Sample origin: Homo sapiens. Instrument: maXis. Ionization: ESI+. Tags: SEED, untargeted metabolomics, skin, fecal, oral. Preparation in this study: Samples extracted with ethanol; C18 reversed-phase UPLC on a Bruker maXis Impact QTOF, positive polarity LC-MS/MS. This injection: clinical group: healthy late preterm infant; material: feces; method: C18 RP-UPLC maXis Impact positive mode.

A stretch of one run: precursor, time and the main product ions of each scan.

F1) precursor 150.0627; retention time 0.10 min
LARGE, over 33%: 95.0491	105.0342
MEDIUM, 8 to 33%: 77.0389	106.0388

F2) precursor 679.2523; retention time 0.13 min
LARGE, over 33%: 337.1036	365.1353
MEDIUM, 8 to 33%: 338.1112	366.1388

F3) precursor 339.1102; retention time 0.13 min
LARGE, over 33%: 337.1052
MEDIUM, 8 to 33%: 105.0333	163.0764

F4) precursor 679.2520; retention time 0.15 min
LARGE, over 33%: 337.1049	365.1358
MEDIUM, 8 to 33%: 338.1085	366.1403

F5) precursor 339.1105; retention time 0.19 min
LARGE, over 33%: 337.1039
MEDIUM, 8 to 33%: 105.0339	163.0763
SMALL, up to 8%: 149.0609	151.0080	163.0346	167.0234	169.0175	197.0137	215.0184

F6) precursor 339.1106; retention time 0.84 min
LARGE, over 33%: 337.1058
MEDIUM, 8 to 33%: 105.0331	163.0744
SMALL, up to 8%: 121.0644	157.0807	271.0074	339.1095

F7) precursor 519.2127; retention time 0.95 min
LARGE, over 33%: 188.0705
MEDIUM, 8 to 33%: 146.0599	189.0735	205.0972
SMALL, up to 8%: 138.0546	159.0927	337.1040

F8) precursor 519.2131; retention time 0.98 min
LARGE, over 33%: 188.0706
MEDIUM, 8 to 33%: 146.0598	189.0738	205.0976
SMALL, up to 8%: 138.0545	159.0922	337.1029

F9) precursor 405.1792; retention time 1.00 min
LARGE, over 33%: 199.0633	217.0752	235.0857	245.0680	263.0794
MEDIUM, 8 to 33%: 105.0341	149.0592	218.0764	341.1606
SMALL, up to 8%: 188.0708	200.0703	227.0609	246.0711	279.0623

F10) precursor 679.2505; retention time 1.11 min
LARGE, over 33%: 337.1047	365.1357
MEDIUM, 8 to 33%: 338.1084	366.1378

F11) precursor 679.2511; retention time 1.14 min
LARGE, over 33%: 337.1044	365.1364
MEDIUM, 8 to 33%: 338.1078	366.1396
SMALL, up to 8%: 367.1410

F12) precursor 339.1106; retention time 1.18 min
LARGE, over 33%: 105.0342	337.1042
MEDIUM, 8 to 33%: 163.0763	181.0835	183.0986
SMALL, up to 8%: 125.0973	149.0101	197.0157	215.0214	217.0746	219.0190	337.2031	339.1111

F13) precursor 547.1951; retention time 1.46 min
LARGE, over 33%: 337.1042
MEDIUM, 8 to 33%: 233.0782	338.1083

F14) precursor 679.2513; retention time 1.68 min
LARGE, over 33%: 337.1047	365.1362
MEDIUM, 8 to 33%: 338.1074	366.1382

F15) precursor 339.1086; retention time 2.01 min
LARGE, over 33%: 337.1067
MEDIUM, 8 to 33%: 105.0334	163.0733
SMALL, up to 8%: 151.0081	179.0036	235.0470

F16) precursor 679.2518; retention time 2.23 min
LARGE, over 33%: 337.1042	365.1349
MEDIUM, 8 to 33%: 338.1071	366.1382

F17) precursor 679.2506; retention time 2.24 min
LARGE, over 33%: 337.1047	365.1355
MEDIUM, 8 to 33%: 338.1084	366.1385
SMALL, up to 8%: 367.1403

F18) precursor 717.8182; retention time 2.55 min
LARGE, over 33%: 138.0543	168.0652	204.0855	704.3555
MEDIUM, 8 to 33%: 126.0553	144.0670	186.0772	230.1108	274.0946	366.1420	478.2614	501.1564	589.2968	705.3612

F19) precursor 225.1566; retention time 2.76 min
LARGE, over 33%: 179.1546	207.1492
MEDIUM, 8 to 33%: 95.0584	96.0672	105.0367	109.0752	208.1500	225.1599
SMALL, up to 8%: 110.0818	119.0841	137.0614	160.9942	197.0112	215.0224

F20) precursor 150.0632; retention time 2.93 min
LARGE, over 33%: 105.0349
MEDIUM, 8 to 33%: 77.0397	95.0496

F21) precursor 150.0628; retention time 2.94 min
LARGE, over 33%: 105.0351
MEDIUM, 8 to 33%: 77.0400	95.0491	106.0407

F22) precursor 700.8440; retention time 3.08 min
LARGE, over 33%: 138.0544	168.0653	186.0760	204.0862	366.1390	444.2453
MEDIUM, 8 to 33%: 126.0551	144.0655	199.1087	246.1468	294.1821	445.2483	670.4125	671.4135

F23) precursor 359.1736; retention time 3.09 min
LARGE, over 33%: 105.0343	137.0596	151.0745	161.0604	163.0751	217.0743	235.0853
MEDIUM, 8 to 33%: 121.0642	161.0967	189.0924	199.0629	233.0712	253.0909	343.2001

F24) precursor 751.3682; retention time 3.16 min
LARGE, over 33%: 138.0551	168.0656	204.0867	366.1397	545.2946
MEDIUM, 8 to 33%: 126.0550	186.0763	294.1804	312.1911	367.1442	546.2964
SMALL, up to 8%: 139.0582	144.0650	426.2358

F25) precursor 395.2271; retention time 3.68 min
LARGE, over 33%: 89.0602	133.0856
MEDIUM, 8 to 33%: 73.0296	102.0677	105.0318	121.0648	124.0857	177.1121	277.1191
SMALL, up to 8%: 134.0912	157.1015	211.1447	279.2142	393.1744

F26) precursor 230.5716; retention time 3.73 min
LARGE, over 33%: 105.0340	149.0597	197.0118	215.0225
MEDIUM, 8 to 33%: 77.0392	95.0491	106.0367	160.9912	179.0012
SMALL, up to 8%: 150.0630	163.0282	181.0385	198.0160	216.0256

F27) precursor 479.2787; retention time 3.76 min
LARGE, over 33%: 237.0907	279.1379	297.1489
MEDIUM, 8 to 33%: 199.0753	211.0756	213.0907	223.0755	225.0917	238.0951	251.1068	261.1273	280.1421	298.1518	479.2780

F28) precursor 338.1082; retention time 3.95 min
LARGE, over 33%: 215.0231	338.1092
MEDIUM, 8 to 33%: 105.0333	121.0642	123.0418	253.1099	285.0672	336.1796

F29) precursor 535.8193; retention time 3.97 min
LARGE, over 33%: 89.0601	133.0857	177.1122	213.1390
MEDIUM, 8 to 33%: 102.0686	144.0769	146.0951	166.0903	221.1402	277.0935	325.1275	337.1041	347.1642	533.2910

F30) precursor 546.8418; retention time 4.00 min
LARGE, over 33%: 337.1046
MEDIUM, 8 to 33%: 89.0601	133.0860	177.1117	233.0779	338.1079
SMALL, up to 8%: 102.0677	124.0803	144.0770	545.2861

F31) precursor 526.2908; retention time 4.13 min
LARGE, over 33%: 428.3226	429.3261	526.2919
MEDIUM, 8 to 33%: 382.3151	383.3183	446.3322
SMALL, up to 8%: 255.2143

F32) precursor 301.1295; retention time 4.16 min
LARGE, over 33%: 212.1010	213.1083	226.0802	227.1250	240.0980	241.1053	255.1212
MEDIUM, 8 to 33%: 197.0753	198.0876	199.1297	210.1004	211.0888	229.1048	283.1191

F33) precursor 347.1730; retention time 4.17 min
LARGE, over 33%: 241.1051	255.1225	283.1184
MEDIUM, 8 to 33%: 213.1102	226.0819	227.1255	229.1062	240.0994	242.1087	256.1269	301.1307
SMALL, up to 8%: 210.0984	212.1041	284.1214

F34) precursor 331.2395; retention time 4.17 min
LARGE, over 33%: 149.0652	329.2350
MEDIUM, 8 to 33%: 105.0383	105.0740	311.2230	331.2441
SMALL, up to 8%: 121.0702	150.0696	207.1571	215.1632

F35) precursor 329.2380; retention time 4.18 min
LARGE, over 33%: 329.2372
MEDIUM, 8 to 33%: 105.0748	149.0664	311.2258
SMALL, up to 8%: 91.0590	103.0598	105.0390	106.0781	109.0712	121.0704	193.1775	207.1592	225.1699	312.2286

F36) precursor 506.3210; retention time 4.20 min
LARGE, over 33%: 86.1012	120.0857	233.1744	261.1719	313.2321	331.2431
MEDIUM, 8 to 33%: 109.0696	133.0669	141.0245	199.1922	234.1787	246.1566	262.1752	295.2197

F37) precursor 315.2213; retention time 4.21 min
LARGE, over 33%: 105.0749	149.0667	315.2214
MEDIUM, 8 to 33%: 105.0387	201.1476	211.1538
SMALL, up to 8%: 150.0706

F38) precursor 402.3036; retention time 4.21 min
LARGE, over 33%: 163.1555	402.3036
MEDIUM, 8 to 33%: 95.0900	107.0907	121.1067	144.1089	181.1671	199.1781
SMALL, up to 8%: 85.0337	93.0754	99.0852	137.1373	145.0561	164.1593

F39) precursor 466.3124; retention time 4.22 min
LARGE, over 33%: 297.1365	466.3125
MEDIUM, 8 to 33%: 110.0765	156.0841	420.3055	464.2393
SMALL, up to 8%: 89.0643	107.0535	173.0675	193.1321	298.1396	404.2170	421.3049	422.3186

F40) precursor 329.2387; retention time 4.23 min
LARGE, over 33%: 149.0665	329.2384
MEDIUM, 8 to 33%: 105.0386	105.0754	311.2269
SMALL, up to 8%: 121.0699	145.0714	150.0708

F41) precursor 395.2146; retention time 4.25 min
LARGE, over 33%: 121.0708	229.1438
MEDIUM, 8 to 33%: 230.1467	395.2168
SMALL, up to 8%: 109.0817	149.0655	393.2056	393.2419

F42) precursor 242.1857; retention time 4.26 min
LARGE, over 33%: 224.1741	242.1850
MEDIUM, 8 to 33%: 70.0699	95.0901	109.1069	126.0972	154.1294	196.1793	206.1613	214.1879	225.1785
SMALL, up to 8%: 96.0854	100.0795	108.0854

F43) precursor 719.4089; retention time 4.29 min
LARGE, over 33%: 126.0604	204.0949
MEDIUM, 8 to 33%: 138.0608	186.0837	205.0985
SMALL, up to 8%: 168.0724

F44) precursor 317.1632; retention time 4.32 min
LARGE, over 33%: 105.0381	149.0663	299.1520
MEDIUM, 8 to 33%: 150.0693	210.1006	212.1127	225.1115	227.1266	239.1279	271.1554	272.1265	285.1364	300.1547
SMALL, up to 8%: 287.1503

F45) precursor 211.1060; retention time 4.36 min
LARGE, over 33%: 105.0387	149.0663
MEDIUM, 8 to 33%: 95.0533
SMALL, up to 8%: 77.0422	91.0581	150.0694

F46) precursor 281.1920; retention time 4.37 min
LARGE, over 33%: 85.0324
MEDIUM, 8 to 33%: 67.0576	79.0578	81.0730	95.0903	107.0906	109.1057	144.1069	147.0496	162.1187	223.1767	244.1666	258.1754	272.1976

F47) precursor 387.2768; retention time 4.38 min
LARGE, over 33%: 267.2157	387.2782
MEDIUM, 8 to 33%: 121.0695	201.1449	249.2041
SMALL, up to 8%: 131.0874	146.0652	149.1004	151.1153	159.1252	173.1021	188.0771	202.1499	268.2191

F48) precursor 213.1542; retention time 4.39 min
LARGE, over 33%: 105.0382	149.0655
MEDIUM, 8 to 33%: 95.0534
SMALL, up to 8%: 77.0424	91.0560	106.0400	121.0694	150.0699

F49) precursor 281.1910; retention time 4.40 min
LARGE, over 33%: 85.0316
MEDIUM, 8 to 33%: 81.0724	91.0582	93.0735	95.0893	107.0895	109.1037	135.1226	144.1072	147.0492	157.1082	162.1178	272.1901
SMALL, up to 8%: 95.0530

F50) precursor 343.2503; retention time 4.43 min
LARGE, over 33%: 343.2505
MEDIUM, 8 to 33%: 105.0738
SMALL, up to 8%: 105.0377	106.0770	110.0881	163.0810	174.1340	221.1727	239.1849	325.2393	326.2431

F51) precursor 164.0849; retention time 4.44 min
LARGE, over 33%: 105.0385
MEDIUM, 8 to 33%: 77.0421	95.0528
SMALL, up to 8%: 106.0412

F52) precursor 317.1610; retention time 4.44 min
LARGE, over 33%: 105.0375	149.0650
MEDIUM, 8 to 33%: 150.0685	227.1255	255.1218	269.1392	299.1503
SMALL, up to 8%: 210.0985	212.1017	225.1107	228.1292	239.1238	240.0988	287.1491

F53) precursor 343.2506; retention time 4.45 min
LARGE, over 33%: 343.2509
MEDIUM, 8 to 33%: 105.0741	325.2393
SMALL, up to 8%: 79.0576	105.0376	106.0766	110.0884	163.0809	174.1321	221.1726	239.1842	326.2407

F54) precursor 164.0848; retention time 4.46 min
LARGE, over 33%: 105.0390
MEDIUM, 8 to 33%: 77.0415	95.0529
SMALL, up to 8%: 106.0445

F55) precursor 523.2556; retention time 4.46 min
LARGE, over 33%: 425.2848	426.2877	523.2566
MEDIUM, 8 to 33%: 443.2973	444.3016
SMALL, up to 8%: 169.0567	427.2930

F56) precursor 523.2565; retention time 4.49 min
LARGE, over 33%: 425.2849	426.2882	523.2568
MEDIUM, 8 to 33%: 443.2964	444.3005
SMALL, up to 8%: 169.0568	427.2926	521.3329

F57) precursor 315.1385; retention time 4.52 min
LARGE, over 33%: 105.0379	149.0656
MEDIUM, 8 to 33%: 150.0686
SMALL, up to 8%: 212.2084	243.1208

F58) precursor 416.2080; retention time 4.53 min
LARGE, over 33%: 414.3541
MEDIUM, 8 to 33%: 105.0385	149.0663	296.1115
SMALL, up to 8%: 119.0919	121.0688	125.1003	253.2019	313.1140

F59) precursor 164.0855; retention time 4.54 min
LARGE, over 33%: 105.0395
MEDIUM, 8 to 33%: 77.0425	95.0534
SMALL, up to 8%: 106.0422

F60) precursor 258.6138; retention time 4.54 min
LARGE, over 33%: 105.0384	163.0823	197.0204	215.0316
MEDIUM, 8 to 33%: 106.0408	179.0098
SMALL, up to 8%: 160.9977	164.0853	216.0345
